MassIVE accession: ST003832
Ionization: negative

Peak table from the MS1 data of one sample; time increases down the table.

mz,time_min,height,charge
395.029,8.08,5.0e4,-
112.988,8.08,4.6e5,-
369.008,8.08,4.2e5,1
172.951,8.08,3.6e5,-
88.988,8.08,2.0e5,-
170.053,8.08,1.8e5,-
426.071,8.08,1.7e5,1
127.999,8.08,1.7e5,-
250.987,8.08,1.4e5,-
170.994,8.08,1.2e5,-
162.013,8.08,1.1e5,-
221.031,8.08,9.5e4,-
163.017,8.08,8.0e4,-
527.106,8.08,6.9e4,-
288.049,8.08,6.1e4,-
281.015,8.08,6.0e4,-
411.060,8.08,5.7e4,-
432.084,8.08,5.0e4,-
421.043,8.08,5.0e4,-
194.992,8.08,4.5e4,-
228.999,8.08,3.8e4,-
249.062,8.08,3.4e4,-
372.027,8.10,1.2e5,-
286.026,8.10,7.7e4,-
327.017,8.10,4.3e4,-
173.069,8.11,4.7e5,-
277.038,8.11,4.6e5,-
379.033,8.11,4.5e5,-
287.022,8.11,3.7e5,1
361.023,8.11,3.5e5,1
381.032,8.11,3.2e5,1
380.065,8.11,3.2e5,-
179.020,8.11,2.7e5,-
261.026,8.11,2.7e5,-
433.080,8.11,2.1e5,1
164.981,8.11,1.8e5,-
100.988,8.11,1.8e5,-
350.073,8.11,1.7e5,-
388.033,8.11,1.6e5,-
276.041,8.11,1.5e5,-
